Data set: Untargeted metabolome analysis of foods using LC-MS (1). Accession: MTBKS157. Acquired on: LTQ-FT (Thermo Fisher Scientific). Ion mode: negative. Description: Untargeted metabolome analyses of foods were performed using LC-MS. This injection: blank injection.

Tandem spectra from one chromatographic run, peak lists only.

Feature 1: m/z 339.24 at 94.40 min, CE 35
183.09:14.2 271.36:22.0 295.05:7.8 311.27:3.1 321.26:100.0 323.24:19.5

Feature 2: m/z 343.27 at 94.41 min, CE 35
280.99:3.8 311.37:8.5 325.40:100.0 327.28:5.1

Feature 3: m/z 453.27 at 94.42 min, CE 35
407.34:100.0 435.15:9.0

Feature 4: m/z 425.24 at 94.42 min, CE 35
179.16:12.3 199.09:9.2 243.05:12.3 283.16:15.0 291.54:8.0 295.10:12.2
303.03:11.1 327.47:51.8 352.26:8.8 353.20:50.0 357.28:17.4 359.20:9.6
363.35:17.9 378.93:24.0 379.55:14.4 381.22:33.2 382.15:7.9 387.03:16.2
389.06:33.1 390.00:11.6 407.42:100.0 408.04:28.0

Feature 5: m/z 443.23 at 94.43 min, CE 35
142.89:6.0 151.01:6.8 155.01:5.1 199.17:6.2 237.37:7.5 275.10:7.3
277.38:10.6 327.29:11.0 337.28:7.0 347.08:6.1 353.40:32.7 369.43:5.3
375.19:10.1 387.42:100.0 388.48:21.8 389.45:23.5 390.96:5.4 399.30:14.9
406.36:6.7 407.54:10.2 415.32:7.4 425.29:44.0

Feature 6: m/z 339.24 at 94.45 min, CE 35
182.96:11.2 245.40:4.1 271.20:13.2 295.09:3.2 321.27:100.0 323.32:14.1
339.19:3.5

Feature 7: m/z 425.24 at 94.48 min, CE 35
221.21:6.7 271.11:5.3 322.08:8.6 327.24:24.2 329.35:6.3 331.61:6.3
335.54:4.8 337.22:19.9 353.40:35.4 357.35:8.0 361.41:7.8 363.36:15.1
367.61:6.0 378.26:8.2 379.30:6.5 381.26:19.4 387.49:9.4 389.21:5.1
405.03:18.9 407.30:100.0 408.08:26.8 413.06:7.6

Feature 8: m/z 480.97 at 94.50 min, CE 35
168.97:56.7 192.17:8.1 219.00:40.2 231.13:6.1 269.22:9.6 281.05:92.1
282.06:3.3 331.08:100.0 353.30:3.6 419.45:3.5 420.76:4.7 425.32:6.2
435.06:19.0 436.60:5.4 437.26:3.9 444.16:4.5 449.32:14.1 461.38:7.8
462.15:12.6 463.41:30.9 464.37:4.2 465.43:6.8

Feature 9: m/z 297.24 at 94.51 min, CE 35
183.06:9.5 196.22:3.5 213.18:5.4 225.20:10.5 229.09:3.5 237.27:5.0
253.28:100.0 254.25:3.1 261.88:40.3 268.04:3.8 269.57:3.1 279.29:71.5
281.07:11.4

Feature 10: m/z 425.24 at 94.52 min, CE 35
259.97:21.8 277.61:10.4 283.23:23.3 293.28:17.7 313.10:21.3 325.08:14.0
327.96:16.9 335.53:12.0 339.27:15.8 351.19:14.7 353.08:59.3 355.14:15.2
357.14:35.2 363.13:29.6 379.09:11.4 380.97:36.8 388.94:17.8 390.07:11.6
407.00:100.0 407.60:82.1 410.87:15.3 416.08:20.8

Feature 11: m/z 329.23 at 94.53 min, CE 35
249.31:13.1 267.29:6.4 283.08:5.0 285.08:7.4 293.31:7.3 311.28:100.0
313.31:11.4

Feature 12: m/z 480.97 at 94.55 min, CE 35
169.04:48.2 213.05:9.4 219.03:27.4 229.03:3.7 231.01:7.4 281.12:100.0
281.93:8.9 331.14:60.5 332.04:5.5 397.40:4.1 410.15:4.3 419.36:4.2
434.35:11.4 435.15:6.1 436.39:7.8 437.26:11.6 445.34:5.0 462.46:26.8
463.47:22.5 464.31:4.9 465.48:5.0 472.34:4.5

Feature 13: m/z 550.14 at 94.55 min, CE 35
166.91:4.1 201.82:11.6 217.80:4.4 219.84:62.3 397.22:3.8 403.18:4.1
446.30:3.5 452.25:3.6 454.23:100.0 463.30:4.2 465.67:5.1 477.23:4.6
479.93:4.6 502.37:3.6 505.32:11.4 506.28:8.5 512.30:3.6 514.23:35.6
518.68:3.3 520.69:4.1 531.36:11.9 532.76:10.9

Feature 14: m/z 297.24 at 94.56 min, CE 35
183.05:15.0 184.05:4.4 223.06:3.0 225.40:3.0 227.12:4.5 237.28:3.7
251.14:4.6 253.25:100.0 261.95:32.6 278.57:7.4 279.29:52.8 281.45:4.2

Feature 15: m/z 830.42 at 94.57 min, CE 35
271.18:18.6 428.55:24.2 454.22:55.0 456.29:32.1 491.54:21.4 497.57:30.6
499.28:17.5 500.00:32.7 515.60:33.4 663.12:43.4 716.78:27.3 723.60:42.1
757.55:32.2 772.89:21.4 784.63:20.4 791.81:100.0 793.29:90.8 794.04:70.5
794.71:22.5 811.81:25.5 812.47:54.2 813.79:22.0

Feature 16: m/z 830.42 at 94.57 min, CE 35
371.28:15.6 438.16:30.5 456.37:70.8 486.16:14.5 501.15:14.6 519.85:23.7
535.01:33.8 539.47:23.1 575.11:27.4 590.45:21.7 684.69:15.2 701.79:14.4
777.84:50.8 786.82:14.0 788.71:14.0 793.88:20.9 795.54:32.1 796.54:100.0
797.37:41.3 814.04:36.5 815.27:13.9 823.32:47.4

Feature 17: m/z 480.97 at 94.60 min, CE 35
168.92:39.6 218.97:33.3 227.06:4.7 281.08:100.0 282.18:7.2 330.99:78.0
332.13:4.2 420.94:5.0 434.29:10.1 435.37:6.8 436.67:3.9 437.48:6.3
444.43:3.4 445.21:3.1 449.45:9.2 462.14:22.7 463.21:38.3 464.12:3.5
465.50:3.3

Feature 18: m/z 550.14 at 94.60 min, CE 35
167.09:4.8 202.06:8.4 219.78:55.0 322.15:4.6 339.01:5.2 346.17:4.8
454.36:100.0 462.17:7.6 482.07:4.2 488.17:5.0 493.36:10.3 503.50:10.7
504.21:5.6 505.55:15.3 506.41:7.2 513.42:7.2 514.32:20.1 521.23:7.1
531.31:16.8 532.25:41.6 532.99:6.2 549.95:7.9

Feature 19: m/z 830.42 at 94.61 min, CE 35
407.23:14.5 424.26:18.5 430.97:10.4 453.93:19.0 456.47:8.6 470.17:35.2
494.15:40.5 495.34:12.3 574.15:21.6 614.74:10.1 665.17:10.8 698.83:6.0
784.08:8.1 786.24:14.0 787.29:24.9 788.51:11.8 791.69:11.6 792.86:77.8
794.50:82.3 811.87:100.0 812.84:13.2

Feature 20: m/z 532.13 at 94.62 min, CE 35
242.83:9.9 243.83:8.0 258.08:4.0 284.81:13.0 286.01:4.7 297.95:4.0
298.98:5.7 302.51:5.0 327.11:5.3 425.90:4.9 460.22:3.9 463.71:3.6
468.35:5.9 469.19:4.2 488.86:4.7 496.28:100.0 497.29:33.8 504.49:9.1
505.41:4.2 513.56:22.0 514.30:25.9 515.20:5.9

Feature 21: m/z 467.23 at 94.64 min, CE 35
449.33:100.0 450.34:27.7 451.47:5.2

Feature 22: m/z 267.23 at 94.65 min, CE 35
223.14:7.6 239.27:10.0 249.26:100.0

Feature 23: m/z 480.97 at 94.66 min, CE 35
169.00:48.1 182.98:10.8 214.98:14.5 281.09:63.8 282.15:14.6 330.96:33.4
357.60:11.4 375.51:13.1 397.59:8.3 419.67:14.6 422.81:13.3 435.29:20.9
436.22:44.1 437.21:24.7 438.03:24.8 445.23:11.1 446.42:30.4 449.17:10.7
451.97:8.8 463.40:100.0 464.32:20.8 466.05:17.0

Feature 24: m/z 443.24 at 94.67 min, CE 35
158.88:5.9 179.20:17.6 194.98:6.7 275.02:7.9 325.06:23.0 337.20:10.7
339.38:17.0 353.38:41.6 355.41:45.4 369.19:8.7 371.36:6.6 372.77:26.6
385.47:6.6 387.45:100.0 388.42:18.8 389.30:46.5 399.23:17.6 406.36:8.8
407.38:15.2 411.17:8.8 424.23:6.0 425.23:43.7

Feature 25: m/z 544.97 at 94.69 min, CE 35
481.02:100.0 499.13:4.8 501.32:3.0 508.28:4.9 527.21:3.7

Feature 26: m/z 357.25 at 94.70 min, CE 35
215.14:4.3 229.30:3.1 243.14:4.9 271.21:6.5 285.38:7.2 297.41:3.3
299.31:4.9 313.11:10.0 315.35:5.8 321.33:4.0 323.42:7.8 325.32:3.2
339.28:100.0 341.25:23.7

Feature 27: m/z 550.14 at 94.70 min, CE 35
166.97:3.8 201.92:10.9 219.91:76.6 277.65:3.4 396.46:3.5 454.24:100.0
458.55:3.2 477.40:10.7 487.58:5.3 494.55:7.0 503.19:13.5 504.23:12.8
505.41:20.4 506.53:8.6 512.10:7.6 514.28:49.2 518.41:5.0 531.14:4.3
532.44:7.7 533.70:8.8 535.49:5.9

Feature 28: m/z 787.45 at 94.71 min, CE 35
441.29:6.5 454.23:4.9 455.15:8.6 456.26:100.0 457.29:26.0 748.61:10.7
749.57:9.7 750.54:9.4 751.68:6.7

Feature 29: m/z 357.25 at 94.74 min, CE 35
201.23:3.6 243.17:6.1 257.16:6.9 263.40:3.8 271.21:7.5 285.27:6.4
297.40:4.4 299.16:4.6 323.23:7.8 339.26:100.0 341.31:22.5

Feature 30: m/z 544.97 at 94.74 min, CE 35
481.13:100.0
